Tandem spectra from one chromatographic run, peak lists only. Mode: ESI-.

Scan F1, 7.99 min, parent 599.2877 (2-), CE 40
84.9090 38
117.2576 44
127.0511 50
128.0352 66
145.9069 39
160.0755 39
302.2848 83
317.3124 40
577.2687 89
599.2863 100

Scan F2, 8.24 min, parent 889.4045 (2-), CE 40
169.6466 33
177.1791 31
202.9628 32
208.7948 32
302.3004 87
310.9680 32
364.0839 37
666.3060 36
871.8978 40
880.4025 80
880.9025 76
889.4054 100

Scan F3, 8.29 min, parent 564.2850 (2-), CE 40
128.0356 66
130.0876 68
143.5646 38
241.1206 98
302.2810 100
311.5706 45
948.7072 51

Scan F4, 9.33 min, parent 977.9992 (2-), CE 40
144.8665 11
209.1051 11
243.1136 23
255.9224 13
302.2762 17
302.3093 16
310.4771 11
883.2535 19
968.9786 20
978.0032 100
1059.5122 14
1147.5648 12

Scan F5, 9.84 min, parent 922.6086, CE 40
73.0658 31
128.0356 98
148.0287 33
237.1344 43
302.2778 100
302.3202 51
317.9363 38
396.6913 39

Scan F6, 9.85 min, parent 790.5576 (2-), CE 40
124.0408 15
127.0517 33
128.0358 100
138.0571 14
167.0467 18
170.0941 13
180.0777 28
180.1141 14
184.0734 14
237.1363 21
255.1489 13
302.2851 20
769.6187 14
778.9528 15

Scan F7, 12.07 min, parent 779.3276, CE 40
92.0862 18
115.9029 17
119.0509 23
168.8451 18
302.2827 29
392.7738 17
461.8584 18
779.3201 100

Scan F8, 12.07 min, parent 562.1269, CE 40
132.0320 18
166.9271 23
302.2647 37
302.3061 77
322.8236 22
502.1042 100

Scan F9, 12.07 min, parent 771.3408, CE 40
59.0143 62
85.0296 100
172.9494 73
173.1001 60
208.8359 76
302.2751 82
302.3062 92

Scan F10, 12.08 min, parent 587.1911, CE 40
94.9913 35
113.0589 35
141.8863 37
175.0207 73
208.8308 38
302.2886 100
369.6756 39

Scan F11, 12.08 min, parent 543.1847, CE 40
131.0140 100
167.0256 12
167.1080 14
225.9900 13
302.2875 29
419.9155 13
466.0525 12

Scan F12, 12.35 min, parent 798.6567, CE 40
61.9540 42
96.0089 62
110.0250 42
128.0352 56
151.0856 43
208.1098 52
280.2740 45
302.2809 100
302.3142 43
498.5636 45
536.3040 47

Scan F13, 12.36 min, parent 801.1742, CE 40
87.0564 41
96.0093 100
110.0250 43
127.0513 87
128.0355 92
129.0667 51
151.0883 41
165.1039 34
180.0783 44
208.1078 39
208.8384 36
224.1043 39
302.3034 62
375.8177 38

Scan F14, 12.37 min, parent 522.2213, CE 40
55.0813 39
77.0585 42
117.1124 47
152.1418 42
302.2685 73
302.3081 100
365.1794 43

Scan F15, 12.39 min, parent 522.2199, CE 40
76.9789 38
208.8447 51
302.3016 100
440.2004 39
504.2122 65

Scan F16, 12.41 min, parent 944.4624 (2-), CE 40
180.0775 39
208.1096 53
249.6006 35
302.2997 100
451.2907 40
890.8223 57
917.2302 64
1035.7662 42
1457.8207 47

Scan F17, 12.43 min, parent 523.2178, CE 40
116.0975 35
208.8394 37
302.3001 100
378.7475 36
505.2080 78

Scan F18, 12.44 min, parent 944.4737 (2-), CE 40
224.1054 47
302.2872 100
431.7310 46
522.3181 40
727.4717 42
865.8758 53
915.0416 45
931.0049 58
977.5015 52
1140.6737 51
1283.0975 44
1283.4534 60
1352.9253 46
1732.6555 52

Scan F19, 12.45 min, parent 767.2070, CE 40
96.0089 60
208.8405 75
302.2789 100
302.3163 79
603.2632 56
724.9526 53

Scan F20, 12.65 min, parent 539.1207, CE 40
51.9310 17
99.9259 69
116.9283 25
118.9721 16
125.9136 17
125.9549 17
126.9307 27
185.1784 18
257.7505 18
302.2899 48
525.4086 17
529.7394 16
539.1192 100

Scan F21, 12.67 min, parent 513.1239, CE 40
65.9586 6
99.9261 7
115.9212 100
116.9288 20
130.9645 7
261.0913 5
302.2946 17
319.3279 6
513.1204 6

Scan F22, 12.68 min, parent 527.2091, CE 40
109.9885 18
129.8984 18
174.0139 17
176.0285 25
224.2714 21
302.2814 77
302.3168 31
527.2145 100

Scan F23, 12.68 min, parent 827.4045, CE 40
59.0138 41
59.9526 32
85.0300 74
90.1133 30
97.0296 33
302.2858 100
318.8958 44
759.9315 35

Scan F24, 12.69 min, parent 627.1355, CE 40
70.9686 18
142.9252 100
176.9410 14
302.2954 58
522.1907 14
526.3641 14

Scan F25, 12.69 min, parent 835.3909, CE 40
61.1583 34
114.1724 40
114.2830 32
141.9836 34
208.6605 59
221.3974 36
302.2892 100
835.3835 56

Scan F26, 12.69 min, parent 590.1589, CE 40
107.9265 37
116.0299 38
118.9769 31
128.0444 32
208.8483 50
302.2719 60
302.3077 75
340.2791 39
530.1387 100

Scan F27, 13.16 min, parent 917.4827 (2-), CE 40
215.8955 23
268.1897 23
290.0868 34
302.2930 53
393.9251 28
917.4754 100
1037.2224 26

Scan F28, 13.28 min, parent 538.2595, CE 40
71.0504 61
172.9415 42
297.2200 42
302.2914 100
341.2115 64
342.3025 48
538.2553 44

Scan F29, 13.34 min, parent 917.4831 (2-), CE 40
181.3135 10
208.8489 11
290.0890 26
302.2885 32
317.1323 11
476.6680 12
917.4807 100
982.9749 12
1179.9144 12
1202.8834 11
1544.8381 14

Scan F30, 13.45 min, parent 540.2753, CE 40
196.0364 41
302.2722 99
302.3097 86
334.6854 46
540.2687 100

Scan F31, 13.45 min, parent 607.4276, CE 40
59.0140 90
81.9302 28
93.9302 29
208.8529 33
295.0055 30
302.2918 100
513.9343 29
547.4009 41

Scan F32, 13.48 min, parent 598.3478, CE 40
128.0354 45
199.0725 37
210.1323 33
234.8189 40
302.2837 61
354.0739 35
389.4739 37
598.3443 100

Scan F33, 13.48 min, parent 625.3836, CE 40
95.1125 18
167.8232 14
208.8504 19
214.0977 16
226.9796 16
302.2804 33
363.1500 29
381.1606 100

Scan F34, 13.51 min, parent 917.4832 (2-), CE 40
149.1342 14
290.0887 30
302.2860 45
382.7526 12
917.4795 100
1544.8574 17
1545.8793 19

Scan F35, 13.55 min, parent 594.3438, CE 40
54.0071 43
57.0665 42
77.0566 43
95.0711 41
165.9417 44
295.2276 100
302.2756 61
326.0154 39
366.2739 49
439.1945 45

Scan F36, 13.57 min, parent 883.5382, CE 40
108.8960 29
302.3044 100
351.0919 34
425.0211 36

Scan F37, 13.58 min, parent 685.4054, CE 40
73.9281 30
170.1790 30
226.8833 32
245.8295 30
302.2834 100
304.7554 29
381.1623 39

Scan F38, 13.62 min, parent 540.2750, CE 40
78.9592 60
152.9958 45
260.8597 49
302.2751 100
302.3111 84
540.2695 72

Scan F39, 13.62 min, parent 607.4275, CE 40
51.9005 22
53.9968 22
59.0140 100
99.9754 21
208.8433 23
302.3098 54
303.1830 38
547.4051 46

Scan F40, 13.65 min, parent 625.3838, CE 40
73.0678 10
150.9919 9
272.8426 9
302.3006 43
363.1500 32
366.0725 10
381.1606 100
485.4888 9
625.3882 10

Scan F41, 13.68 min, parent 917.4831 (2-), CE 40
142.0508 6
154.0514 7
195.5006 5
290.0894 24
302.2939 19
304.9832 5
737.4846 6
799.3155 6
917.4817 100
1001.1439 7
1187.3470 7
1544.8530 16
1545.8815 8

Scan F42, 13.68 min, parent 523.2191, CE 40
84.0743 44
116.9286 71
199.9632 40
248.1238 39
302.2721 77
302.3080 100
505.2088 92

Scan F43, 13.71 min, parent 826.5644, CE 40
79.9072 38
208.8530 48
302.3034 100
351.9236 49
716.2484 51

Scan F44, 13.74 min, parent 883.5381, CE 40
71.9136 41
78.9592 73
80.9669 43
208.8385 58
281.2491 51
302.2980 100
578.0084 49
883.5294 82

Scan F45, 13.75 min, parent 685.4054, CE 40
67.9079 35
90.9197 33
91.0306 30
144.1376 36
208.7796 46
302.3034 70
332.6993 37
338.7841 35
381.1590 100
545.6295 43
625.3828 46

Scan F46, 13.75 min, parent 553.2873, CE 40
80.9685 10
96.9538 11
96.9604 76
265.1484 100
302.2993 27
379.0396 9
553.2804 15

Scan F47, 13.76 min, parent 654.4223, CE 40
60.0663 18
64.9681 14
72.9290 20
108.1435 15
149.1186 16
180.8293 16
302.3032 35
330.2067 18
335.1983 16
340.2234 16
453.5531 19
471.1467 19
539.3921 22
654.4229 100

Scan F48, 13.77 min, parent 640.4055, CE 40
65.6758 40
141.6433 34
201.5910 38
302.2709 81
302.3091 88
388.6138 45
640.3988 100

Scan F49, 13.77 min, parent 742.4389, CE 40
64.0047 38
217.9504 42
236.7804 50
239.9753 46
302.3073 100
427.4984 44
447.3967 52
489.6801 51
587.5715 49

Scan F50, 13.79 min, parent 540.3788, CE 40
54.5101 19
59.3624 20
61.8104 17
218.1790 21
239.4692 21
302.2910 100
540.3755 82

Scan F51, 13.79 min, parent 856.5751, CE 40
302.2770 100
353.6202 35
380.8064 37
517.0387 33

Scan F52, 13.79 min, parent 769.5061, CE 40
69.9402 46
109.9874 40
208.8421 41
255.2350 39
302.2967 100
303.2339 52
630.5298 59

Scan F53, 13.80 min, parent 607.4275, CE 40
57.9026 12
59.0140 100
72.0926 14
181.7796 16
302.3057 28
303.1826 33
367.1198 15
385.9880 14
454.8211 15
525.1220 15
547.4039 54

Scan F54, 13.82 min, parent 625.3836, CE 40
79.9246 7
208.8425 11
210.9548 8
302.2976 20
363.1486 24
365.1252 8
381.1600 100
625.3770 25

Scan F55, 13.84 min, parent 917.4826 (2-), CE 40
144.0900 4
265.2584 4
290.0895 32
302.2885 12
313.3997 4
823.7401 4
847.4064 4
917.4814 100
1063.6210 4
1085.8895 4
1250.2642 4
1544.8973 18
1545.8612 13
1587.0475 5

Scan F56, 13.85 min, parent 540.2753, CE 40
73.0719 37
214.0526 56
302.2909 100

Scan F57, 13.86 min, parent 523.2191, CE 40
65.0399 33
97.9205 35
104.9900 35
116.9285 50
280.7362 37
302.2751 51
302.3076 59
505.2066 100

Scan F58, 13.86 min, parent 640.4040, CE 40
183.8003 57
208.8305 78
217.8463 59
277.2110 62
302.2771 95
302.3084 78
396.1744 77
640.3986 100

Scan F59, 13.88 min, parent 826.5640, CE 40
73.0703 31
77.8996 26
226.0469 30
302.2945 100

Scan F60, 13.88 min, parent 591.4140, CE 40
58.9588 38
129.8946 32
269.2121 34
302.2867 100

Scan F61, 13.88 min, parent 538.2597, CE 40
78.9594 92
152.9966 59
295.1999 59
302.2711 84
302.3061 100
451.3414 60

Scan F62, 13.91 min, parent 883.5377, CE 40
78.9596 73
96.9698 38
177.0271 31
210.8268 39
281.2474 36
302.2917 95
303.2371 35
883.5351 100

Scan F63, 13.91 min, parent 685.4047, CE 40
289.1963 23
302.2760 66
363.1521 36
381.1609 100
625.3779 62

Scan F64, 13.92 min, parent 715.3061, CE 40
139.8270 45
200.7652 51
302.2909 99
357.6519 47
715.3049 100

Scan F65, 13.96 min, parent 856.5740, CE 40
64.9376 33
80.9122 36
227.8701 40
227.8997 31
248.9921 41
255.2336 69
302.2896 100
533.5391 41
823.6211 42

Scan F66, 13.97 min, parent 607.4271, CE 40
59.0140 100
70.9446 7
165.1462 9
291.8933 9
302.3015 22
303.1822 27
354.3815 9
547.4084 52

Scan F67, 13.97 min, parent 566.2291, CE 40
50.0338 31
51.0309 29
101.1381 40
270.1381 33
302.2872 100
462.5418 36

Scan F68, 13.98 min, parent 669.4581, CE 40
129.1041 24
197.0801 26
302.2844 46
669.4525 100

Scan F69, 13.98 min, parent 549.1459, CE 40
141.9841 18
142.9259 85
159.1490 20
170.9998 18
243.2982 21
302.2848 100
304.1860 37
398.3181 21
524.2206 19
541.8876 22
549.1422 26

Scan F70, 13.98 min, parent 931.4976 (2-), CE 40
180.6943 32
186.0248 34
302.2790 63
302.3135 50
617.8495 39
665.9633 37
726.6310 34
931.4915 100
1502.8911 49

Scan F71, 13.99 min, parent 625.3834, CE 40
154.8595 4
210.9555 5
272.3072 5
302.2741 10
302.3094 6
363.1506 33
365.1280 9
381.1604 100
461.3222 5
625.3787 24

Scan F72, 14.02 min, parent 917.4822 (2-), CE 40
126.0563 7
142.0510 5
150.0562 3
154.0517 5
170.0459 4
290.0889 29
302.2844 7
581.1834 3
917.4816 100
1146.9325 3
1349.4375 3
1544.8657 14
1545.8611 12
1546.8688 6

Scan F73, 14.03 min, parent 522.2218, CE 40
129.9026 33
278.0002 40
292.2835 25
302.2850 60
504.2081 100

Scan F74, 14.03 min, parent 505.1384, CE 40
60.9098 32
80.9644 41
302.1684 38
302.2719 41
302.3052 75
335.9418 45
505.1351 100

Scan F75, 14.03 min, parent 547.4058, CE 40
54.9115 12
208.8396 15
225.1856 40
302.2684 21
302.3029 29
303.1814 61
547.4041 100

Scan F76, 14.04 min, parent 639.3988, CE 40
89.0594 16
208.8260 18
236.2169 17
267.8976 16
302.2629 19
302.2998 52
363.1489 36
377.1853 19
395.1752 100
639.3957 48

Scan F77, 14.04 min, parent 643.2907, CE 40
53.0422 38
78.9593 61
96.9605 42
111.9144 29
152.9966 63
302.2780 53
309.1736 100
311.1703 39
347.1645 29
643.2838 55

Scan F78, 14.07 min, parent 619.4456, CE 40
78.9593 32
88.9380 18
92.0727 17
226.9372 21
282.1512 19
297.2449 100
302.2818 50
302.3177 27
553.0167 23
614.1896 23

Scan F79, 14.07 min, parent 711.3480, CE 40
176.1411 19
183.0125 26
302.2908 51
311.1697 100
340.3699 21
480.0994 23

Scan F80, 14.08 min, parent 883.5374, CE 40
78.9591 73
115.0091 23
178.0877 33
235.7728 24
281.2490 67
302.3074 59
303.2298 40
413.7176 26
883.5302 100

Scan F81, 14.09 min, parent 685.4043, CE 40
56.9144 15
137.1790 15
208.8633 15
302.2953 44
363.1463 33
381.1619 100
625.3813 46

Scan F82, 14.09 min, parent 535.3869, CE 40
115.0094 12
142.9252 49
175.1884 15
213.1863 100
302.2959 27

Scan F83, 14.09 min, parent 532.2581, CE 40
71.0206 39
140.0736 39
234.7470 34
302.2948 100

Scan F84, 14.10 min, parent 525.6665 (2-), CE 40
78.9592 100
104.6999 10
134.0472 14
227.2018 36
302.2718 17
302.3072 24
411.2028 11
452.2780 16
507.2037 17
896.0279 10

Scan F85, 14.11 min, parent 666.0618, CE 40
150.9818 24
302.2870 71
384.2742 26
666.0559 100

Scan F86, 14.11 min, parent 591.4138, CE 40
94.0602 31
269.2137 100
302.2771 99
340.6666 37

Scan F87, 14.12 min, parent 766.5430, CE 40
103.0812 21
255.2339 45
302.2789 39
302.3120 34
303.2338 100
521.6912 23

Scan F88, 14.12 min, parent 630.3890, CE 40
62.0475 28
112.9205 31
125.0787 38
302.2987 67
310.9974 35
630.3836 100

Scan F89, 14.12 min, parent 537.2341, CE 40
52.9188 21
89.9990 21
126.1426 19
160.1142 20
222.9322 20
255.8398 21
297.7831 21
302.2844 100
519.2185 40

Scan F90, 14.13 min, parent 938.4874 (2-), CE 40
172.7618 29
200.2012 33
204.5923 33
223.9111 32
299.7169 28
302.2863 100
305.1282 36
311.1676 48
362.1058 33
585.9631 35

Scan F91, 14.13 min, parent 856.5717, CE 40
78.9585 40
82.9851 35
268.7017 43
302.2846 100
693.8516 46

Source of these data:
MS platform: Thermo Q Exactive HF hybrid Orbitrap
Run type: pooled QC
Sample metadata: material: Brain cortex; chromatography: Reversed phase; Thermo Hypersil GOLD aQ (100 x 2.1mm,1.9um)
Dataset: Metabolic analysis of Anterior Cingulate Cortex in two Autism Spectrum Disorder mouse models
